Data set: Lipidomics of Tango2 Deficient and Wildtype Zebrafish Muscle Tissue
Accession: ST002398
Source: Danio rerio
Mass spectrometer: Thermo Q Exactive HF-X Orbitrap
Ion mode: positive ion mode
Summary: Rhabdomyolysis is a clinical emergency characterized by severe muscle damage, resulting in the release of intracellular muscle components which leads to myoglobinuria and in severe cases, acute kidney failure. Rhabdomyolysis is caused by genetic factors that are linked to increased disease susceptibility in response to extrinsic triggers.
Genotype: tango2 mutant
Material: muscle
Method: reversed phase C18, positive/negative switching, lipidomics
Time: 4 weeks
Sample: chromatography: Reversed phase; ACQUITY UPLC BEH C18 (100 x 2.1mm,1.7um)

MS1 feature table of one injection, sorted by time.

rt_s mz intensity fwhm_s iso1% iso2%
802 543.442 1.0e7 8 45 -
802 920.733 8.8e6 8 56 -
802 860.711 6.0e6 7 - -
802 895.726 3.2e6 5 - -
802 517.426 1.9e6 26 - -
802 1444.939 1.1e6 16 - -
803 921.695 2.2e7 11 64 -
803 972.765 4.6e6 20 83 -
803 591.441 4.0e6 7 40 -
803 908.791 3.5e6 7 47 -
803 901.721 2.7e6 12 - -
803 929.728 2.7e6 14 - -
803 703.626 2.4e6 27 - -
803 951.802 1.6e6 11 68 -
803 259.106 1.2e6 106 - -
804 937.669 1.0e7 16 58 -
804 619.473 6.3e6 13 41 -
804 934.748 2.4e6 11 66 -
804 925.787 1.5e6 8 - -
806 971.711 1.6e7 7 73 30
806 883.679 1.1e7 15 53 -
806 1042.787 8.1e6 8 84 -
806 949.727 7.8e6 7 71 -
806 987.685 7.6e6 7 72 31
806 861.698 5.7e6 13 - -
806 819.648 5.4e6 17 55 -
806 669.488 4.0e6 8 - -
806 1022.783 3.4e6 8 - -
806 1021.728 2.9e6 5 68 -
806 955.735 2.8e6 8 71 -
806 671.503 2.0e6 13 - -
806 294.115 1.6e6 171 - -
806 520.445 1.2e6 12 - -
806 589.483 1.2e6 7 - -
807 1016.771 2.3e7 7 76 34
807 536.438 5.0e6 11 44 -
807 899.654 4.6e6 12 60 -
807 843.852 3.8e6 8 48 -
807 776.677 3.4e6 15 - -
807 912.742 3.3e6 7 63 -
807 952.741 2.8e6 11 - -
807 717.618 2.6e6 9 - -
807 825.843 2.4e6 12 72 -
807 750.661 1.4e6 12 - -
808 888.657 1.7e7 19 - -
808 922.751 1.4e7 9 53 24
808 855.706 1.2e7 8 61 34
808 652.660 9.6e6 5 44 -
808 861.637 9.4e6 12 - -
808 696.686 8.2e6 7 37 -
808 634.650 5.7e6 7 42 -
808 704.692 3.5e6 7 - -
808 444.375 1.5e6 7 - -
808 1041.930 1.3e6 116 - -
808 326.378 1.2e6 102 - -
808 869.868 1.2e6 12 - -
808 833.242 1.1e6 5 - -
808 1514.118 1.1e6 15 - -
810 994.331 1.6e7 7 96 89
810 929.743 4.7e6 13 - -
810 978.756 2.2e6 9 - -
810 936.799 2.0e6 11 - -
810 678.676 1.9e6 9 - -
810 613.483 1.8e6 5 - -
811 881.723 1.6e7 8 70 -
811 926.762 1.3e7 7 62 -
811 896.739 6.3e6 11 48 -
811 647.648 4.2e6 21 - -
811 907.754 3.5e6 8 - -
811 1068.804 3.4e6 5 98 -
811 797.666 2.2e6 21 - -
811 777.681 2.0e6 13 - -
811 615.499 1.9e6 38 - -
811 832.692 1.5e6 5 - -
811 687.631 1.4e6 11 - -
812 823.682 1.8e7 12 63 -
812 646.653 7.3e6 12 - -
812 862.641 6.1e6 12 33 -
812 541.426 5.5e6 8 40 -
812 835.618 2.3e6 23 - -
812 617.457 2.2e6 5 - -
812 1873.504 1.8e6 75 - -
812 817.701 1.8e6 9 - -
812 864.763 1.4e6 8 - -
814 947.710 1.6e7 9 63 -
814 963.684 7.8e6 8 67 -
814 645.488 7.2e6 11 46 -
814 1130.853 3.8e6 5 76 -
814 999.786 2.6e6 7 - -
814 676.660 2.4e6 5 - -
814 1504.409 1.6e6 65 - -
814 925.930 1.5e6 5 - -
814 1134.315 1.2e6 86 - -
814 1282.352 1.1e6 31 - -
815 997.726 1.7e7 5 70 27
815 1042.786 1.5e7 7 89 -
815 874.729 1.4e7 5 - -
815 773.811 1.0e7 5 61 -
815 802.693 9.2e6 19 52 -
815 975.741 8.7e6 5 69 -
815 1013.701 8.4e6 7 72 -
815 833.662 5.9e6 15 51 -
815 695.504 5.0e6 7 48 -
815 533.457 4.0e6 15 - -
815 1048.798 4.0e6 5 - -
815 967.880 3.4e6 95 - -
815 790.838 3.1e6 5 - -
815 811.683 3.0e6 13 62 -
815 661.614 2.9e6 5 - -
815 807.648 2.6e6 17 - -
815 697.517 2.5e6 32 - -
815 635.598 1.7e6 7 - -
815 509.849 1.6e6 143 - -
815 296.295 1.3e6 16 - -
815 962.947 1.3e6 12 - -
816 837.697 2.3e7 11 63 24
816 904.740 2.2e7 19 64 -
816 875.655 1.1e7 5 59 -
816 928.738 8.0e6 16 - -
816 910.750 5.8e6 12 51 -
816 1548.389 5.8e6 5 93 56
816 925.669 1.4e6 9 - -
818 712.645 7.1e6 8 54 -
818 218.873 3.0e6 16 - -
818 884.734 1.8e6 12 - -
818 1727.467 1.4e6 38 - -
818 335.131 1.4e6 20 - -
818 941.924 1.3e6 9 - -
819 869.733 2.3e7 8 27 -
819 934.789 9.4e6 8 61 -
819 788.895 9.4e6 5 53 -
819 1019.789 6.6e6 16 - -
819 934.877 4.9e6 5 - -
819 932.737 4.1e6 4 - -
819 976.832 3.3e6 8 41 -
819 439.378 3.1e6 13 - -
819 858.706 3.0e6 12 - -
819 974.823 2.6e6 12 - -
819 890.661 1.9e6 15 - -
819 981.959 1.4e6 8 - -
819 538.539 1.3e6 23 - -
819 340.394 1.2e6 134 - -
820 764.677 7.0e6 12 - -
820 908.770 5.8e6 7 - -
820 738.661 4.2e6 12 51 -
820 909.697 3.3e6 16 71 -
820 643.473 3.3e6 5 - -
820 883.885 2.3e6 20 80 -
820 1445.947 1.6e6 24 - -
820 534.460 1.4e6 12 - -
820 808.585 1.2e6 15 - -
822 901.669 9.0e6 11 66 22
822 1250.136 4.3e6 8 - -
822 791.759 3.5e6 5 - -
822 855.887 2.8e6 16 60 -
822 853.873 1.8e6 23 - -
822 610.491 1.5e6 7 - -
823 581.457 9.2e6 7 37 -
823 519.441 6.4e6 12 38 -
823 936.764 5.7e6 11 - -
823 887.704 5.6e6 13 - -
823 1030.822 4.8e6 7 68 35
823 710.702 4.2e6 7 - -
823 1056.836 3.8e6 7 - -
823 493.426 2.4e6 15 - -
823 482.150 1.5e6 135 - -
824 954.755 1.0e7 15 61 -
824 622.491 8.3e6 19 - -
824 1045.806 3.6e6 13 52 -
824 765.681 3.6e6 11 35 -
826 821.663 1.4e7 9 51 -
826 517.425 7.3e6 8 - -
826 795.647 6.0e6 7 46 -
826 980.771 5.8e6 9 73 -
826 837.638 4.5e6 9 65 -
826 671.503 1.9e6 15 - -
827 902.731 2.3e7 9 - -
827 939.684 2.2e7 8 71 -
827 863.713 2.0e7 13 - -
827 886.698 1.5e7 12 - -
827 1068.351 1.5e7 7 92 91
827 521.457 1.5e7 8 37 -
827 974.782 1.2e7 8 68 22
827 660.666 9.3e6 7 56 -
827 883.751 8.4e6 9 - -
827 799.681 7.1e6 11 48 -
827 937.769 3.8e6 11 - -
827 960.804 3.8e6 7 - -
827 1070.817 3.6e6 7 69 -
827 496.444 2.5e6 13 - -
827 888.912 1.6e6 5 - -
828 930.755 1.8e7 13 67 -
828 973.726 1.3e7 9 - -
828 961.818 8.3e6 7 73 -
828 914.761 8.0e6 8 49 -
828 831.706 5.9e6 5 46 -
828 740.713 4.7e6 5 - -
828 888.746 3.8e6 5 - -
828 899.755 3.5e6 7 - -
828 990.705 3.3e6 8 - -
828 1024.797 2.9e6 7 58 -
828 935.712 2.2e6 9 - -
828 906.920 1.9e6 5 - -
828 953.756 1.9e6 7 - -
828 759.673 1.9e6 27 - -
830 825.698 2.1e7 12 65 18
830 947.711 1.6e7 5 64 -
830 863.654 1.1e7 9 50 22
830 845.732 9.5e6 16 - -
830 963.684 8.4e6 5 - -
830 669.488 6.9e6 5 45 -
830 752.677 5.5e6 12 52 -
830 998.783 4.2e6 5 - -
830 913.724 2.6e6 9 - -
830 481.426 2.3e6 8 - -
830 958.759 2.3e6 9 - -
830 1356.372 1.7e6 9 - -
831 1020.803 1.0e7 8 89 -
832 543.441 1.3e7 12 33 -
832 885.903 4.5e6 8 - -
832 867.890 3.1e6 16 - -
832 589.517 2.9e6 12 - -
832 1800.485 1.8e6 85 - -
834 936.801 1.5e7 8 63 23
834 859.717 1.5e7 7 71 -
834 935.782 1.2e7 8 - -
834 965.701 1.1e7 9 61 -
834 218.877 8.8e6 7 - -
834 778.691 7.2e6 15 - -
834 531.441 5.2e6 12 - -
834 1000.798 4.8e6 11 70 -
834 978.849 4.7e6 7 70 -
834 1734.444 4.6e6 5 142 -
834 1776.434 3.9e6 7 82 -
834 976.834 3.8e6 7 - -
834 964.834 3.2e6 12 - -
834 1760.456 3.2e6 8 127 -
834 810.668 2.9e6 9 - -
834 510.460 2.5e6 13 - -
834 369.429 2.3e6 214 - -
834 1447.961 2.2e6 25 - -
834 1708.433 1.6e6 9 - -
835 924.767 2.0e7 12 56 18
835 833.699 7.7e6 5 61 -
835 261.221 6.1e6 8 - -
835 335.258 4.9e6 8 - -
835 1750.418 4.4e6 7 126 -
835 317.247 4.2e6 5 - -
835 613.482 3.9e6 5 - -
835 680.692 3.6e6 5 - -
835 612.507 2.1e6 24 - -
835 833.242 1.7e6 9 - -
836 724.718 7.0e6 8 42 -
836 1577.430 3.4e6 93 - -
836 952.834 2.1e6 8 - -
836 259.105 1.5e6 8 - -
838 973.726 1.7e7 7 61 -
838 956.771 1.6e7 12 66 -
838 645.488 1.4e7 9 59 -
838 885.673 1.1e7 5 84 -
838 695.504 9.4e6 7 45 -
838 999.743 9.3e6 9 83 -
838 977.755 7.8e6 8 69 -
838 1015.716 4.5e6 8 83 -
838 852.661 1.9e6 9 - -
839 813.698 7.3e6 17 - -
839 836.684 6.5e6 17 - -
839 989.702 6.5e6 9 80 -
839 911.712 6.0e6 13 - -
839 671.503 4.3e6 16 - -
839 779.695 4.1e6 12 - -
839 568.444 2.7e6 5 - -
839 1871.507 2.7e6 137 - -
839 782.570 1.9e6 7 - -
839 834.601 1.7e6 8 - -
839 784.584 1.6e6 11 - -
839 503.314 1.3e6 8 - -
840 928.777 1.2e7 7 - -
840 902.760 7.9e6 5 - -
840 567.441 4.5e6 8 - -
840 809.663 3.6e6 15 - -
840 1281.352 3.3e6 39 - -
840 340.394 1.5e6 12 - -
842 585.488 2.3e7 15 - -
842 1142.369 1.3e7 5 107 -
842 560.476 9.4e6 16 - -
842 815.858 8.8e6 7 72 -
842 534.460 1.3e6 12 - -
843 583.473 1.8e7 9 44 -
843 903.685 1.4e7 11 70 30
843 938.782 8.6e6 9 62 20
843 1250.138 7.1e6 8 89 36
843 912.766 6.9e6 12 54 27
843 912.714 3.5e6 12 - -
843 565.912 1.8e6 85 - -
843 968.884 1.8e6 8 - -
844 557.457 2.3e7 13 45 -
844 839.713 2.0e7 13 - -
844 740.677 1.3e7 7 49 -
844 835.678 1.2e7 17 - -
844 877.670 9.3e6 11 70 26
844 859.752 9.0e6 11 - -
844 467.410 5.0e6 5 - -
844 937.726 4.4e6 13 67 -
844 851.655 3.5e6 8 - -
844 1264.961 2.9e6 5 - -
844 953.701 1.5e6 9 - -
844 429.089 1.5e6 5 - -
846 982.787 1.8e7 11 67 -
846 593.457 1.4e7 8 42 -
846 1022.818 1.3e7 12 - -
846 637.519 4.7e6 19 - -
846 925.931 3.2e6 9 55 -
846 1870.507 2.6e6 227 - -
846 1872.506 2.1e6 112 - -
846 927.947 2.0e6 9 - -
846 1652.443 1.9e6 13 - -
846 909.938 1.8e6 8 - -
846 987.743 1.8e6 5 - -
847 577.518 2.1e7 7 - -
847 521.457 1.9e7 13 34 -
847 941.700 1.8e7 13 62 -
847 766.693 1.7e7 11 48 -
847 495.441 1.3e7 9 33 -
847 958.788 1.2e7 21 61 -
847 519.441 1.1e7 8 36 -
847 976.798 8.5e6 23 75 -
847 797.664 6.8e6 9 49 -
847 897.937 4.2e6 8 - -
847 991.716 4.1e6 11 - -
847 863.654 3.4e6 5 - -
847 1008.803 3.1e6 9 - -
847 874.751 2.9e6 7 - -
847 1084.868 2.8e6 5 - -
847 955.771 2.7e6 8 - -
847 552.507 2.6e6 8 - -
847 771.647 2.6e6 8 - -
847 929.700 2.2e6 21 - -
847 759.673 2.1e6 12 - -
847 509.848 1.7e6 16 - -
848 975.742 8.6e6 7 66 -
848 738.734 4.6e6 5 - -
848 493.426 3.9e6 11 - -
848 581.562 3.7e6 5 - -
848 915.742 3.4e6 11 - -
848 694.707 2.7e6 5 - -
848 283.283 2.1e6 7 - -
850 951.885 6.0e6 5 - -
850 681.594 2.9e6 234 - -
850 648.649 1.8e6 12 - -
851 926.782 2.2e7 12 64 -
851 823.679 2.0e7 11 60 -
851 801.698 1.4e7 7 57 17
851 834.722 8.1e6 5 - -
851 901.770 7.9e6 9 - -
851 839.655 7.5e6 11 51 -
851 755.695 4.5e6 12 - -
851 914.811 3.1e6 7 - -
851 617.515 3.0e6 20 - -
851 481.425 3.0e6 17 - -
851 638.523 2.3e6 11 - -
852 613.519 8.8e6 15 48 -
852 809.703 5.1e6 7 53 -
852 963.906 4.2e6 106 - -
852 317.247 3.6e6 9 - -
852 1449.979 3.3e6 33 78 -
852 1703.422 3.2e6 7 - -
852 1686.444 3.1e6 5 - -
852 1728.439 3.0e6 7 - -
852 1712.458 2.9e6 9 150 104
852 385.330 2.7e6 52 - -
852 1207.333 2.5e6 88 - -
852 895.920 2.0e6 12 - -
852 699.603 1.7e6 27 - -
854 886.753 1.6e7 7 36 -
854 938.819 1.3e7 12 65 -
854 861.737 1.2e7 5 60 -
854 989.848 1.1e7 5 75 -
854 835.718 8.9e6 8 45 -
854 261.221 7.2e6 12 - -
854 1724.468 7.0e6 33 77 -
854 1739.476 6.1e6 5 - -
854 1754.448 4.5e6 7 100 -
854 980.866 4.2e6 8 63 -
854 682.654 4.1e6 36 - -
854 1750.493 3.6e6 7 - -
854 1738.479 3.6e6 13 - -
854 337.274 3.3e6 15 - -
854 619.472 3.3e6 9 - -
854 966.852 2.9e6 15 - -
854 1780.464 2.8e6 8 - -
854 615.498 2.6e6 11 - -
854 1764.492 2.6e6 9 108 -
854 1499.994 2.6e6 31 - -
854 930.706 2.1e6 13 - -
854 785.663 2.0e6 12 - -
855 1216.388 1.4e7 7 118 -
855 967.716 1.3e7 9 59 -
855 1002.811 6.5e6 7 47 -
855 218.884 5.3e6 12 - -
